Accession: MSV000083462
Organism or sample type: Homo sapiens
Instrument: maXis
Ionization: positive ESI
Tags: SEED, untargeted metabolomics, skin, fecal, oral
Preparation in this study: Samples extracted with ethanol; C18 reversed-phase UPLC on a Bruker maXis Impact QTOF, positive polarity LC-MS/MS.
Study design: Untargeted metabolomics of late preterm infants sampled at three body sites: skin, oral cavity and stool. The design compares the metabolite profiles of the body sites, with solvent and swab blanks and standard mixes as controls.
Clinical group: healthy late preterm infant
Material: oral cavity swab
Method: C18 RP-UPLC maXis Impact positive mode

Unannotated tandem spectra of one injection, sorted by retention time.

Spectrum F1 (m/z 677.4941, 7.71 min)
133.0896 1
184.0750 1
261.1105 1
337.1106 8
338.1143 1
365.1431 15
366.1467 3
675.4741 2
677.4937 100

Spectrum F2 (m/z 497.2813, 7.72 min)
89.0624 2
133.0888 5
177.1152 2
367.1413 3
367.2172 2
395.2121 5
423.2087 3
441.2173 18
442.2218 3
497.2811 100

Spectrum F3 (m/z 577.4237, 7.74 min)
397.3539 25
398.3566 8
575.4235 100
577.4299 8

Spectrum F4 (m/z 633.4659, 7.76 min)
261.1135 4
262.1197 1
409.1329 1
410.1372 3
508.2158 2
549.3168 1
630.2487 12
631.2548 6
631.4335 7
633.4670 100

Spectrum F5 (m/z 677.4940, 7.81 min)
133.0874 1
184.0760 1
337.1097 6
338.1134 1
365.1423 10
366.1440 2
631.4006 2
632.3990 1
675.4763 1
677.4933 100

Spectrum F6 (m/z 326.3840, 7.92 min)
184.2096 2
186.2247 22
187.2284 3
326.3842 100

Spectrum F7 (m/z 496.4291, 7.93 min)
89.0614 100
133.0903 96
177.1149 46
195.1248 27
283.1808 66
477.3393 83
479.4111 26
493.3349 29
494.5683 64

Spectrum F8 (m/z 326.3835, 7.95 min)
184.2104 4
186.2249 23
187.2275 3
326.3839 100

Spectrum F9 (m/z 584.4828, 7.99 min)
85.1047 13
89.0620 42
133.0878 100
177.1132 47
283.1802 18
371.2327 43
411.3669 45
535.3445 13
536.3454 14
558.0182 15

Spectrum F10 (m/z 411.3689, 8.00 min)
81.0718 13
95.0879 5
109.1010 7
135.1172 6
149.1348 7
157.1017 6
159.1209 7
173.1364 6
393.3571 9
411.3693 100

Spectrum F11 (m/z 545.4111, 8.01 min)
89.0631 1
133.0876 1
289.2556 1
337.1081 3
359.2151 1
411.3642 1
505.3325 1
543.3385 1
543.3940 1
545.4122 100

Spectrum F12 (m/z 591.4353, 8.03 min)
411.3690 100
412.3727 34
413.3745 4
429.3810 3
589.4375 3

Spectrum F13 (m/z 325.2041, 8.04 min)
186.2253 100
265.2526 17
325.2016 54

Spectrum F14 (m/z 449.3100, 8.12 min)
89.0628 3
133.0893 2
159.1211 3
163.1494 2
175.1463 2
177.1166 2
362.2626 3
447.3104 3
449.3095 100

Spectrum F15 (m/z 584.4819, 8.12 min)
133.0862 61
177.1131 77
337.1082 33
558.0238 100
582.3854 40

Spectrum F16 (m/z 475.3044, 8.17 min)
147.1192 4
251.0507 100
252.0534 8
307.1133 92
308.1189 19
363.1781 92
364.1802 23
419.2423 9
420.2462 5
472.3762 4

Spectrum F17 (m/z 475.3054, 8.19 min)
251.0512 100
252.0532 16
307.1133 97
308.1188 23
363.1774 98
364.1790 27
381.1936 4
419.2410 9
420.2448 5
472.3669 3

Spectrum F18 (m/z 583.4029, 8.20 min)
117.0938 4
157.1055 2
175.1385 3
331.2156 2
389.2638 2
447.3023 3
505.3427 2
580.8843 2
581.3901 2
583.4023 100

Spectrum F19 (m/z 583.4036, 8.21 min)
89.0622 3
117.0910 4
133.0872 5
175.1363 3
180.9932 3
235.0028 3
263.0001 6
264.0051 3
580.8959 3
583.4029 100

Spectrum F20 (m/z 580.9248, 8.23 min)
180.9924 46
199.0029 9
216.9929 8
219.0084 8
235.0039 39
237.0568 9
244.9880 19
262.9988 100
264.0029 8
319.0626 16

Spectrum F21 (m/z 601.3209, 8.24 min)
179.0712 14
259.0384 17
315.1014 41
316.1048 6
471.1839 10
499.2516 12
501.2660 5
527.2466 17
545.2574 17
601.3210 100

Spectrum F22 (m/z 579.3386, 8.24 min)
162.9817 7
180.9926 46
199.0036 9
219.0090 9
235.0036 38
237.0556 8
244.9882 19
262.9988 100
264.0021 9
319.0626 15

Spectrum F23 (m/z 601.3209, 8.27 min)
179.0708 12
259.0381 14
315.1012 37
316.1048 5
471.1822 9
499.2522 9
501.2664 4
527.2455 15
545.2573 16
601.3210 100

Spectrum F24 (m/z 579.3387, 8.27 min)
180.9924 48
199.0028 10
216.9926 8
219.0078 8
235.0034 35
237.0556 8
244.9877 18
262.9989 100
264.0027 10
319.0628 13

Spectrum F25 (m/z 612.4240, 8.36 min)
117.0928 5
175.1354 3
179.0699 3
180.9925 8
199.0023 2
269.1434 3
315.1016 4
609.3475 3
609.4169 3
612.4232 100

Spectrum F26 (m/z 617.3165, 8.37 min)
269.1392 19
315.1017 24
393.9774 18
413.9814 11
455.9933 18
475.9976 24
477.9949 37
540.0132 89
558.0261 36
617.3151 100

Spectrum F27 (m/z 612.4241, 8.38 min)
117.0931 4
175.1369 2
209.0584 2
283.2684 3
389.2532 2
447.2977 2
505.3427 2
609.3519 3
609.4074 3
612.4233 100

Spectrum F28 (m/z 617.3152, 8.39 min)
269.1400 16
315.0989 22
389.1752 19
393.9755 18
455.9946 17
475.9984 22
477.9959 30
540.0137 100
558.0244 30
617.3163 99

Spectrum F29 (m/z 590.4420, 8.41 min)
87.0461 17
99.0837 11
115.0787 8
117.0917 20
175.1362 16
233.1781 9
331.2198 10
411.3659 11
587.4210 100
588.4247 40

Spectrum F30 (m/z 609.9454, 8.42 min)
117.0939 100
175.1340 95
180.9920 90
215.1310 47
331.2138 61
389.2581 58
447.3040 67
563.3921 50
607.4155 65
608.4265 45

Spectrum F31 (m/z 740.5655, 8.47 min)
133.0872 8
177.1144 4
309.2837 100
310.2881 22
337.1071 11
425.2275 4
740.5684 4

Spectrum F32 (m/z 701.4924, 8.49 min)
133.0855 1
184.0757 1
309.2841 2
310.2860 2
311.2902 2
496.3491 1
699.4429 1
701.4918 100

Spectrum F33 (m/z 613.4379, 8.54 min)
310.2832 2
311.2877 2
317.1784 2
561.3629 2
610.3430 3
611.4144 37
611.8403 2
611.9174 25
613.4362 100

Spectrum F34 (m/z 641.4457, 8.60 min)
117.0927 3
175.1355 2
297.2822 2
305.1568 2
325.2012 3
389.2545 2
447.2977 2
505.3432 1
638.4253 1
641.4441 100

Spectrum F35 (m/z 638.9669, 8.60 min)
99.0817 27
117.0924 100
175.1326 52
233.1797 36
325.2046 28
337.1124 31
389.2531 45
447.2972 34
621.4202 33
637.4335 24

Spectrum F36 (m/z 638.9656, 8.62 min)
117.0939 100
157.1073 40
175.1358 77
186.1267 35
233.1761 40
325.2023 38
337.1117 33
389.2577 70
447.2999 36
563.3868 38

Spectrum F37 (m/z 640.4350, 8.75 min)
115.0777 9
133.0887 3
166.0898 3
177.1148 6
188.1049 3
305.1610 4
325.2043 7
337.1093 8
637.5024 5
640.4379 100

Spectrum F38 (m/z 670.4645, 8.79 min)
117.0934 4
157.1242 2
175.1329 3
313.2043 2
447.3011 2
505.3407 4
667.3892 2
667.4813 2
667.5188 2
670.4651 100

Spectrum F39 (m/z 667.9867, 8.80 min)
117.0925 100
157.1059 39
175.1342 96
233.1773 42
313.2027 37
389.2563 53
447.2989 39
621.4214 35
665.4378 37
665.5034 50

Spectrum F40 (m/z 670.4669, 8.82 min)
117.0931 4
157.1066 2
175.1335 3
371.2413 1
389.2567 2
447.2973 2
505.3364 2
563.3831 2
621.4290 1
670.4654 100

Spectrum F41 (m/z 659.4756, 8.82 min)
117.0927 100
157.1066 31
175.1355 54
233.1762 40
313.2019 24
389.2550 44
447.2984 56
505.3411 37
563.3842 28
621.4244 30

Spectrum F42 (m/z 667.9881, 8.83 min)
117.0925 100
175.1348 49
186.1278 22
233.1782 32
331.2118 26
389.2555 39
447.3040 41
505.3414 44
563.3825 44
621.4235 29

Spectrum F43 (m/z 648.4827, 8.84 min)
99.0835 5
108.0867 9
117.0926 15
157.1243 8
175.1354 11
264.2709 5
278.9942 7
337.1092 100
338.1115 12
645.4839 4

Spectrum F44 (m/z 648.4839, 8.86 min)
87.0460 8
108.0873 11
115.0769 5
117.0924 8
157.1237 6
175.1345 6
278.9931 7
337.1095 100
338.1126 16
645.4927 5

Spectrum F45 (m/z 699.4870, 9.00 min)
117.0927 4
175.1339 4
184.0767 4
233.1763 2
389.2555 3
447.3005 3
505.3381 2
563.3790 2
679.4615 2
699.4860 100

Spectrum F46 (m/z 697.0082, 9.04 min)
117.0925 100
175.1338 67
186.1251 52
233.1773 57
389.2544 73
447.2958 56
505.3399 61
621.4268 44
679.4708 32
695.4786 33

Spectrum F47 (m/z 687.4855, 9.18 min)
115.0772 14
117.0926 3
289.2022 3
387.2370 9
445.2857 5
661.4541 6
684.4619 100
684.9616 67
685.4629 44
685.9628 11

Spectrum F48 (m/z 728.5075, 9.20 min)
117.0915 5
175.1358 4
447.2999 6
505.3427 4
724.9811 4
725.5034 15
725.8403 15
726.1772 12
726.5134 4
728.5068 100

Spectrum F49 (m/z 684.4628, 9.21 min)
295.0086 5
366.1422 3
367.1448 4
621.4177 3
661.4559 4
661.9581 3
680.9500 7
681.4608 4
681.9531 4
684.4619 100

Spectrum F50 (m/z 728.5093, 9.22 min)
117.0924 4
389.2558 3
447.2958 5
505.3365 3
621.4266 4
725.5090 6
725.8407 8
726.1747 5
726.5124 4
728.5077 100

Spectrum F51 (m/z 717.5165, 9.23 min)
117.0925 100
175.1350 79
233.1770 36
313.2024 34
389.2535 65
447.2957 81
505.3415 69
563.3833 41
621.4232 47
679.4691 41

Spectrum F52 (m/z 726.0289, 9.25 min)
117.0926 100
175.1351 80
186.1267 48
233.1772 58
389.2548 58
447.2961 69
505.3400 58
563.3835 60
621.4253 54
679.4716 44

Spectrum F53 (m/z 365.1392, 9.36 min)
243.1003 9
365.1393 100

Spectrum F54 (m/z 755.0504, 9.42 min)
117.0927 100
175.1340 88
186.1262 59
233.1771 57
389.2538 57
447.2966 89
505.3401 83
563.3821 65
621.4220 57
679.4724 51

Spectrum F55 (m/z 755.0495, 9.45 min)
117.0927 100
175.1347 75
186.1258 53
233.1772 40
389.2565 69
447.2977 88
505.3386 68
563.3819 58
621.4263 48
679.4674 46

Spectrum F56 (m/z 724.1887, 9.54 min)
117.0921 83
175.1361 64
389.2534 54
438.2875 79
447.2961 100
467.3159 85
496.3378 57
505.3372 52
679.4641 53
720.9916 87

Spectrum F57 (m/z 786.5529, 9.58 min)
117.0924 5
175.1348 5
184.0752 21
186.1259 3
233.1758 3
389.2559 3
447.2940 5
505.3351 4
563.3820 5
786.5494 100

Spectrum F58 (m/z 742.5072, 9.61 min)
87.0461 6
200.1223 4
260.2440 5
337.1077 3
417.2465 4
505.3358 3
737.5077 3
739.5771 5
740.5771 3
742.5024 100

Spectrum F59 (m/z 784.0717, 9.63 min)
117.0920 81
175.1334 75
184.0752 66
186.1252 53
389.2535 79
447.2970 100
505.3393 84
563.3802 71
621.4220 64
679.4670 56

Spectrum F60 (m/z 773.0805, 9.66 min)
117.0925 100
175.1346 66
233.1763 36
389.2547 55
447.2962 70
505.3384 58
563.3829 47
621.4273 43
679.4666 38
737.5067 35

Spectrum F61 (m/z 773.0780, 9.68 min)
115.0768 45
117.0920 100
157.1241 40
175.1338 79
389.2535 64
447.2959 71
505.3401 63
563.3818 58
621.4219 52
679.4654 56

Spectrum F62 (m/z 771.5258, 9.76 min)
87.0469 9
115.0760 6
117.0910 4
175.1348 6
389.2518 4
447.2967 5
505.3380 5
563.3837 4
679.4709 6
771.5253 100

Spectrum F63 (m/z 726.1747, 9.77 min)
117.0927 10
409.2701 10
438.2912 13
447.2967 10
467.3137 12
496.3343 10
505.3400 10
525.3514 10
679.4681 9
726.1735 100

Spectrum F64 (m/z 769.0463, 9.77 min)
87.0461 100
99.0816 56
117.0925 76
157.1224 42
175.1355 64
200.1217 55
203.1262 41
233.1753 42
475.2880 41
621.4223 45

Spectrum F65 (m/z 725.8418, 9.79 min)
117.0919 8
380.2455 7
389.2560 7
409.2732 10
438.2932 10
447.2950 9
467.3122 7
563.3795 7
621.4247 7
725.8408 100

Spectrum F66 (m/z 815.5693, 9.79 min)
117.0919 5
184.0741 9
186.1261 5
389.2542 5
447.2964 6
505.3387 5
563.3817 5
621.4219 5
634.5793 4
815.5702 100

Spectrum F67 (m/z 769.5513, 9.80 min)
87.0464 100
117.0912 49
157.1255 48
337.1063 41
359.2061 44
417.2580 52
475.2879 42
505.3350 46
563.3806 44
679.4586 41

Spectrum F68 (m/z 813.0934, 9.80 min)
117.0916 100
175.1345 76
184.0742 78
186.1259 65
389.2563 61
447.2984 85
505.3379 67
563.3824 62
621.4282 70
679.4631 59

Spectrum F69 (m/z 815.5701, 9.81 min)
117.0924 4
175.1339 4
184.0748 4
389.2549 6
447.2958 6
505.3369 5
563.3816 5
621.4258 5
679.4689 5
815.5694 100

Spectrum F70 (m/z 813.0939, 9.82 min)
117.0925 87
175.1350 84
186.1259 63
233.1770 55
389.2552 65
447.2965 100
505.3376 89
563.3811 78
621.4227 70
679.4662 58

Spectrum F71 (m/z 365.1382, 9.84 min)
365.0914 6
365.1382 100

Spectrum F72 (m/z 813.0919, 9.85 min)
117.0921 100
157.1053 61
175.1342 75
186.1255 58
389.2524 69
447.2955 85
505.3384 89
563.3810 68
621.4226 73
679.4683 72

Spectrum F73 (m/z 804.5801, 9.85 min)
115.0764 45
117.0923 100
175.1344 88
233.1762 42
389.2532 66
447.2959 73
505.3395 65
563.3784 58
621.4236 48
679.4653 46

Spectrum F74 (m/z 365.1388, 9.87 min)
159.1199 5
365.1381 100

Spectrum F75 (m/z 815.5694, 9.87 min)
117.0922 4
175.1348 3
186.1257 3
389.2532 4
447.2955 6
505.3381 5
563.3804 5
621.4234 4
679.4657 4
815.5698 100

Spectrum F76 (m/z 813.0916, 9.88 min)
117.0922 86
175.1340 81
186.1261 69
389.2543 74
447.2966 100
505.3394 95
563.3809 93
621.4218 81
679.4672 78
737.5080 60

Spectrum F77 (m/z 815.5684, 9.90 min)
117.0921 5
175.1337 3
389.2519 5
447.2968 6
505.3383 5
563.3793 5
621.4237 5
679.4645 4
737.5063 3
815.5692 100

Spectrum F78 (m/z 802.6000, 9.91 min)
117.0920 100
175.1344 75
389.2546 71
447.2968 76
505.3387 67
563.3817 63
621.4224 56
679.4670 54
800.5449 95
801.0453 87

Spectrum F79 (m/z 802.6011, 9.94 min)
117.0923 25
175.1346 25
389.2519 22
447.2957 25
505.3393 20
563.3785 19
621.4252 17
679.4681 17
800.5446 100
801.0485 82

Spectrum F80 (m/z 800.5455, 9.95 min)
87.0456 9
115.0768 15
117.0921 18
175.1336 13
389.2518 10
447.2947 13
505.3386 12
563.3802 10
621.4264 10
800.5459 100

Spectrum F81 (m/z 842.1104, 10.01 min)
117.0916 79
157.1237 52
175.1337 100
186.1245 42
447.2974 82
505.3385 80
563.3812 66
621.4228 58
679.4631 67
737.5107 40

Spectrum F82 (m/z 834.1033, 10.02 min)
115.0769 54
117.0915 88
157.1239 65
175.1337 100
389.2544 57
447.2950 95
505.3390 72
563.3804 61
621.4236 65
679.4692 55

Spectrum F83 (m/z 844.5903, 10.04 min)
117.0926 5
186.1253 4
389.2539 5
447.2941 6
505.3371 6
563.3805 5
621.4241 6
679.4658 5
737.5098 5
844.5901 100

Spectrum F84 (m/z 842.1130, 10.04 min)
117.0921 100
175.1345 92
186.1255 66
389.2536 72
447.2956 95
505.3372 91
563.3796 81
621.4247 90
679.4650 72
737.5079 58

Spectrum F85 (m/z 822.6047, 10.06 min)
87.0456 44
99.0814 35
108.0871 81
115.0765 51
117.0925 100
137.1080 32
157.1237 44
166.1289 26
175.1340 89
233.1752 52

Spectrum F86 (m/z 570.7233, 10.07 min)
155.0800 5
174.0726 9
203.0928 8
247.0478 5
249.0638 8
389.2528 5
447.2900 5
563.3777 6
568.4984 6
570.7213 100

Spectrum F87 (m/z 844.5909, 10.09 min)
117.0918 5
175.1346 4
389.2522 5
447.2962 6
505.3372 7
563.3799 6
621.4232 6
679.4667 6
737.5081 4
844.5900 100

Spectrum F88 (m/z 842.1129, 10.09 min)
117.0921 100
175.1340 76
186.1256 58
389.2522 75
447.2959 98
505.3366 89
563.3805 98
621.4222 99
679.4662 82
737.5062 71

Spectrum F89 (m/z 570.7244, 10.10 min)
174.0746 8
175.1342 4
203.0968 7
232.1168 5
247.0513 4
249.0620 5
389.2537 4
447.2975 6
563.3852 6
570.7245 100

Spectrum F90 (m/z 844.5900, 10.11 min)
117.0922 5
175.1338 5
389.2533 6
447.2950 6
505.3383 7
563.3792 7
621.4225 6
679.4675 6
737.5070 5
844.5898 100

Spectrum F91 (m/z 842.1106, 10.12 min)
117.0917 100
175.1342 87
186.1255 64
389.2531 79
447.2957 86
505.3368 84
563.3793 92
621.4211 84
679.4637 84
737.5076 60

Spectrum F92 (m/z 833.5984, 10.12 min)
117.0921 100
175.1341 83
233.1759 55
389.2528 63
447.2964 78
505.3382 73
563.3800 53
621.4220 57
830.0670 87
830.5673 56

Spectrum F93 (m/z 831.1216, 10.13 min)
117.0921 43
175.1335 45
389.2540 30
447.2947 40
505.3382 32
563.3798 35
621.4215 32
679.4634 28
737.5081 29
829.5668 100

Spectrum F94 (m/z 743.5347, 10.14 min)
117.0914 83
409.2706 84
438.2911 100
447.2933 71
467.3105 87
496.3339 94
505.3373 76
554.3734 75
679.4672 76
737.5089 74

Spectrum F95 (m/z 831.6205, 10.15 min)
117.0920 35
175.1335 28
389.2526 19
447.2964 24
505.3398 24
563.3776 19
621.4257 17
679.4656 21
829.5659 100
830.0641 98

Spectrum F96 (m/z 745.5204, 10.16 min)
389.2526 14
409.2683 14
438.2900 14
447.2952 17
467.3097 18
496.3331 15
505.3379 11
525.3550 17
679.4664 11
745.5216 100

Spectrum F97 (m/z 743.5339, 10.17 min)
117.0921 73
175.1330 62
389.2524 69
409.2708 79
447.2945 70
467.3102 79
496.3344 68
525.3561 65
621.4213 63
737.5083 100

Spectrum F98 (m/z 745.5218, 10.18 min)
380.2494 12
389.2515 11
409.2687 12
438.2924 16
447.2936 13
467.3133 17
496.3346 15
525.3554 12
679.4660 13
745.5215 100

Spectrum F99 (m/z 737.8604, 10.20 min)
117.0927 90
175.1338 96
186.1257 76
409.2694 100
447.2935 88
467.3096 97
496.3330 93
505.3373 96
525.3537 71
563.3778 76

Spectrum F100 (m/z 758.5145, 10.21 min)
89.0612 3
133.0871 7
144.0781 5
166.0919 4
177.1141 6
188.1057 3
221.1401 3
756.0283 4
756.5439 3
758.5169 100
